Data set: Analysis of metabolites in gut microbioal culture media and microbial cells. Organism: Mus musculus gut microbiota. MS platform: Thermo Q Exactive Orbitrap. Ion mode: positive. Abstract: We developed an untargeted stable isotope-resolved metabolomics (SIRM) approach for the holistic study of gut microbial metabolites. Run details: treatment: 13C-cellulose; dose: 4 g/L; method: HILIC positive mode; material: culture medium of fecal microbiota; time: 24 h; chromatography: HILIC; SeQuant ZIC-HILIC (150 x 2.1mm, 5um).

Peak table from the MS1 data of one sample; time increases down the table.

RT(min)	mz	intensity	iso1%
8.83	336.052	1.0e6	-
8.83	348.085	9.7e5	-
8.83	272.124	9.4e5	-
8.83	391.181	8.8e5	-
8.83	228.965	8.2e5	-
8.83	314.207	7.4e5	-
8.83	126.055	7.3e5	-
8.83	186.107	5.3e5	-
8.83	173.038	4.9e5	-
8.86	234.097	5.0e6	-
8.86	314.109	4.8e6	-
8.86	434.188	4.6e6	28
8.86	233.113	4.3e6	-
8.86	236.058	3.9e6	-
8.86	106.050	3.9e6	-
8.86	263.015	3.6e6	-
8.86	317.995	3.5e6	-
8.86	228.097	3.4e6	-
8.86	175.071	3.3e6	-
8.86	190.071	3.2e6	-
8.86	151.123	3.1e6	-
8.86	711.068	3.0e6	-
8.86	249.108	2.7e6	-
8.86	239.060	2.5e6	-
8.86	199.071	2.4e6	-
8.86	259.093	2.4e6	-
8.86	271.092	2.1e6	-
8.86	233.059	2.0e6	-
8.86	160.060	1.9e6	-
8.86	122.027	1.7e6	-
8.86	247.075	1.7e6	-
8.86	220.129	1.7e6	-
8.86	257.070	1.7e6	-
8.86	204.117	1.6e6	-
8.86	265.022	1.6e6	-
8.86	234.043	1.6e6	-
8.86	298.103	1.6e6	-
8.86	221.059	1.5e6	-
8.86	256.093	1.4e6	-
8.86	289.103	1.4e6	-
8.86	191.102	1.4e6	-
8.86	287.069	1.3e6	-
8.86	229.118	1.3e6	-
8.86	217.028	1.2e6	-
8.86	231.183	1.2e6	-
8.86	204.098	1.1e6	-
8.86	247.092	1.1e6	-
8.86	268.176	1.0e6	-
8.86	269.992	1.0e6	-
8.86	299.948	1.0e6	-
8.86	277.102	1.0e6	-
8.86	216.032	9.9e5	-
8.86	238.082	9.9e5	-
8.86	105.001	9.8e5	-
8.86	88.040	9.7e5	-
8.86	316.113	9.4e5	-
8.86	84.081	8.6e5	-
8.86	188.176	8.3e5	-
8.86	255.073	7.9e5	-
8.86	150.022	7.8e5	-
8.86	327.129	7.4e5	-
8.86	403.181	7.2e5	-
8.86	248.132	6.4e5	-
8.86	241.118	6.3e5	-
8.86	297.108	5.7e5	-
8.88	232.081	4.9e6	-
8.88	204.032	4.4e6	-
8.88	153.139	4.4e6	-
8.88	236.004	4.3e6	-
8.88	224.113	4.2e6	-
8.88	328.052	3.6e6	-
8.88	210.061	3.5e6	-
8.88	133.032	3.5e6	-
8.88	262.122	3.4e6	-
8.88	162.022	3.3e6	-
8.88	132.011	3.3e6	-
8.88	217.082	3.0e6	-
8.88	255.097	2.9e6	-
8.88	243.976	2.8e6	-
8.88	265.030	2.7e6	-
8.88	186.076	2.6e6	-
8.88	123.076	2.5e6	-
8.88	247.038	2.4e6	-
8.88	197.055	2.4e6	-
8.88	245.113	2.4e6	-
8.88	248.160	2.2e6	-
8.88	172.060	2.2e6	-
8.88	284.025	2.1e6	-
8.88	288.118	2.1e6	-
8.88	214.082	2.0e6	-
8.88	179.045	2.0e6	-
8.88	148.043	2.0e6	-
8.88	177.033	1.8e6	-
8.88	134.045	1.6e6	-
8.88	163.983	1.6e6	-
8.88	150.058	1.5e6	-
8.88	219.043	1.3e6	-
8.88	236.104	1.3e6	-
8.88	114.055	1.2e6	-
8.88	181.133	1.1e6	-
8.88	177.069	1.1e6	-
8.88	347.228	1.0e6	-
8.88	243.097	9.9e5	-
8.88	188.037	9.3e5	-
8.88	244.140	9.1e5	-
8.88	176.038	9.1e5	-
8.88	231.134	8.1e5	-
8.88	239.066	7.6e5	-
8.88	235.092	7.5e5	-
8.88	319.041	7.1e5	-
8.88	319.991	6.9e5	-
8.88	285.144	6.8e5	-
8.88	289.187	6.8e5	-
8.88	301.086	6.4e5	-
8.88	171.149	6.1e5	-
8.88	227.223	6.0e5	-
8.88	212.139	5.8e5	-
8.90	158.154	4.8e6	-
8.90	306.075	4.4e6	28
8.90	548.237	4.0e6	24
8.90	184.060	3.5e6	-
8.90	193.032	3.2e6	-
8.90	209.092	3.2e6	-
8.90	244.092	2.9e6	-
8.90	208.994	2.2e6	-
8.90	180.015	2.1e6	-
8.90	279.118	2.1e6	-
8.90	230.048	2.0e6	-
8.90	136.973	1.8e6	-
8.90	76.095	1.6e6	-
8.90	261.144	1.6e6	-
8.90	347.156	1.5e6	-
8.90	118.962	1.4e6	-
8.90	73.085	1.3e6	-
8.90	234.108	1.3e6	-
8.90	205.082	1.2e6	-
8.90	243.043	1.1e6	-
8.90	302.134	1.1e6	-
8.90	285.119	9.9e5	-
8.90	333.212	9.5e5	-
8.90	227.019	8.6e5	-
8.90	131.045	8.0e5	-
8.90	359.155	7.8e5	-
8.90	372.187	4.7e5	-
8.90	286.103	4.6e5	-
8.93	110.072	2.0e6	-
8.93	159.149	1.7e6	-
8.93	291.155	1.5e6	-
8.93	332.145	1.0e6	-
8.93	142.123	1.0e6	-
8.93	231.091	7.7e5	-
8.93	315.129	5.0e5	-
8.93	255.181	4.5e5	-
8.93	244.165	4.3e5	-
8.95	203.139	2.6e6	-
8.95	294.111	8.0e5	-
8.95	126.001	6.0e5	-
8.97	373.182	3.4e6	-
8.97	225.036	6.3e5	-
9.00	244.027	1.6e6	-
9.00	166.053	1.2e6	-
9.00	454.195	1.1e6	-
9.00	171.988	7.5e5	-
9.00	857.398	7.2e5	39
9.00	193.133	4.7e5	-
9.00	178.107	4.6e5	-
9.02	149.027	1.1e6	-
9.02	521.190	6.2e5	-
9.02	277.031	6.2e5	-
9.02	190.118	4.7e5	-
9.02	126.022	4.5e5	-
9.02	317.192	4.4e5	-
9.05	93.065	3.9e6	-
9.05	204.134	1.4e6	11
9.05	285.987	7.8e5	-
9.05	345.133	5.9e5	-
9.05	357.187	5.1e5	-
9.05	193.081	4.4e5	-
9.07	246.181	1.1e6	-
9.07	88.076	9.5e5	-
9.07	137.091	5.7e5	-
9.09	200.103	1.1e6	-
9.09	241.027	6.4e5	-
9.14	274.103	4.3e6	-
9.14	315.075	4.4e5	-
9.16	146.154	5.0e5	-
9.19	229.129	9.3e5	-
9.21	172.060	2.3e6	9
9.21	330.596	1.4e6	20
9.21	300.998	1.2e6	-
9.24	212.004	1.8e6	-
9.24	74.061	1.2e6	-
9.24	364.110	9.1e5	22
9.26	524.220	4.3e6	26
9.26	306.057	4.2e6	13
9.26	263.617	3.2e6	22
9.26	148.097	3.1e6	9
9.26	593.258	1.8e6	31
9.26	263.611	9.6e5	27
9.26	123.076	7.2e5	-
9.26	287.171	6.4e5	-
9.26	246.144	5.0e5	-
9.28	175.071	4.6e6	-
9.28	235.128	9.6e5	11
9.28	129.102	5.8e5	-
9.28	196.147	5.4e5	-
9.31	378.078	7.1e5	-
9.31	355.161	5.9e5	-
9.33	134.063	6.0e5	-
9.33	331.097	5.1e5	-
9.33	396.082	4.9e5	-
9.33	161.092	4.6e5	-
9.38	105.070	4.9e6	-
9.38	225.123	4.3e6	11
9.38	285.987	2.4e6	6
9.38	244.093	1.4e6	-
9.38	84.045	1.2e6	-
9.38	253.081	8.6e5	13
9.38	315.043	7.7e5	-
9.38	329.046	7.3e5	-
9.38	331.044	6.2e5	-
9.38	156.065	4.9e5	-
9.40	152.074	1.1e6	-
9.40	133.061	1.1e6	-
9.40	102.055	1.0e6	-
9.40	238.154	1.0e6	-
9.40	202.071	9.8e5	-
9.40	137.107	8.2e5	-
9.40	275.106	5.0e5	-
9.45	636.301	3.7e6	30
9.45	194.048	2.6e6	7
9.45	241.129	2.3e6	-
9.45	175.108	1.8e6	-
9.45	570.183	1.5e6	-
9.45	421.192	1.2e6	22
9.45	177.114	1.2e6	-
9.45	60.911	1.1e6	-
9.45	304.113	1.1e6	14
9.45	375.223	7.5e5	-
9.45	177.021	7.3e5	-
9.45	242.015	6.2e5	-
9.45	190.118	6.1e5	-
9.45	392.213	6.0e5	-
9.45	403.065	5.7e5	-
9.45	123.100	5.1e5	-
9.45	283.103	5.0e5	-
9.47	665.280	4.9e6	34
9.47	105.070	4.9e6	11
9.47	230.113	2.7e6	14
9.47	160.108	1.7e6	-
9.47	118.082	1.4e6	-
9.47	316.186	4.8e5	-
9.47	92.062	4.7e5	-
9.50	244.140	1.9e6	10
9.52	171.070	9.6e5	-
9.52	174.087	6.8e5	-
9.55	226.082	1.9e6	10
9.55	318.129	7.4e5	-
9.55	255.606	6.6e5	19
9.55	180.076	5.9e5	-
9.55	463.142	5.5e5	-
9.57	86.061	3.3e6	5
9.57	258.984	1.7e6	-
9.57	330.177	6.1e5	-
9.57	117.066	6.1e5	-
9.57	403.229	5.0e5	-
9.59	102.063	4.8e6	-
9.59	87.045	4.0e6	5
9.59	286.150	1.6e6	14
9.59	214.155	1.5e6	-
9.59	378.078	1.2e6	20
9.59	376.062	7.1e5	-
9.59	442.216	6.4e5	-
9.59	163.123	4.8e5	-
9.59	204.134	4.5e5	-
9.62	132.077	4.1e6	6
9.62	118.078	6.9e5	-
9.62	118.100	6.4e5	-
9.62	118.072	5.5e5	-
9.62	336.104	4.3e5	-
9.64	329.173	3.0e6	-
9.64	83.050	2.3e6	-
9.64	176.103	1.3e6	-
9.64	162.076	9.0e5	-
9.64	184.073	7.0e5	-
9.64	101.056	6.7e5	-
9.64	236.022	6.5e5	-
9.64	246.144	6.3e5	-
9.66	662.820	1.0e6	80
9.66	88.040	7.3e5	-
9.66	142.050	4.6e5	-
9.69	134.045	3.0e6	5
9.69	86.061	2.7e6	-
9.69	142.086	7.6e5	-
9.69	137.055	7.2e5	-
9.69	442.551	5.5e5	-
9.69	116.034	5.5e5	-
9.69	219.097	5.3e5	-
9.71	188.055	8.8e5	-
9.71	442.124	8.1e5	20
9.71	224.004	7.3e5	-
9.71	564.424	5.1e5	28
9.71	349.618	4.9e5	-
9.71	162.087	4.3e5	-
9.74	144.102	7.6e5	-
9.74	348.085	5.3e5	-
9.74	371.093	5.0e5	-
9.76	105.070	1.1e6	-
9.76	82.066	9.8e5	-
9.76	512.256	8.1e5	-
9.76	220.027	7.2e5	-
9.76	202.016	7.0e5	-
9.76	122.100	6.1e5	-
9.76	330.013	5.7e5	-
9.76	106.050	5.1e5	-
9.76	491.216	5.0e5	-
9.78	271.128	1.6e6	9
9.78	273.090	1.2e6	24
9.78	243.108	9.3e5	-
9.78	245.095	7.4e5	-
9.78	101.064	6.3e5	-
9.78	523.752	5.0e5	79
9.78	258.155	4.6e5	-
9.81	148.033	1.1e6	-
9.85	320.144	3.6e6	12
9.85	134.081	1.8e6	-
9.85	192.086	8.7e5	-
9.85	301.139	6.7e5	-
9.85	315.166	6.0e5	-
9.85	288.166	5.9e5	-
9.88	195.042	5.1e6	3
9.88	132.102	3.6e6	-
9.88	210.043	2.8e6	7
9.88	128.071	1.0e6	-
9.88	315.177	8.3e5	-
9.88	182.045	4.9e5	-
9.90	194.039	2.0e6	-
9.90	150.076	1.5e6	-
9.90	277.048	1.0e6	-
9.93	373.171	1.2e6	17
9.93	88.076	6.6e5	-
9.95	364.110	1.5e6	16
9.95	242.186	1.4e6	-
9.95	212.118	1.3e6	17
9.95	373.182	1.1e6	16
9.95	255.133	1.1e6	15
9.95	332.156	1.0e6	13
9.95	578.794	8.1e5	78
9.95	180.149	6.9e5	-
9.95	100.022	4.9e5	-
9.95	222.043	4.7e5	-
9.95	193.032	4.4e5	-
9.97	132.138	2.9e6	8
9.97	254.015	2.7e6	9
9.97	172.071	2.1e6	8
9.97	164.092	1.5e6	-
9.97	124.087	9.6e5	-
9.97	356.090	9.1e5	20
9.97	163.053	8.3e5	-
9.97	144.124	4.5e5	-
10.00	269.025	1.8e6	9
10.00	236.004	9.6e5	-
10.00	210.617	9.2e5	25
10.00	420.226	8.6e5	27
10.00	299.072	8.2e5	-
10.00	70.066	4.4e5	-
10.02	266.069	5.5e5	-
10.02	231.097	5.0e5	-
10.02	276.119	4.4e5	-
10.05	301.051	1.2e6	-
10.05	272.171	9.1e5	-
10.05	500.183	8.3e5	21
10.05	257.124	6.6e5	-
10.05	318.129	6.2e5	-
10.05	234.614	4.5e5	-
10.05	113.071	4.5e5	-
10.07	230.015	7.8e5	-
10.09	235.118	5.5e5	-
10.12	233.611	2.1e6	19
10.12	466.214	1.5e6	-
10.14	343.172	3.3e6	11
10.14	168.029	1.4e6	8
10.14	259.092	1.2e6	13
10.14	277.048	1.1e6	-
10.14	390.161	6.6e5	-
10.16	212.066	7.6e5	-
10.19	241.031	9.1e5	-
10.21	202.017	1.3e6	-
10.21	145.133	1.1e6	19
10.21	214.118	9.0e5	-
10.21	259.140	8.9e5	11
10.24	149.136	2.9e6	3
10.24	220.027	2.4e6	7
10.24	233.113	1.4e6	7
10.24	128.107	9.3e5	12
10.26	216.098	2.2e6	8
10.26	146.165	2.0e6	-
10.26	292.132	1.1e6	16
10.26	167.118	4.8e5	-
10.28	242.124	2.1e6	8
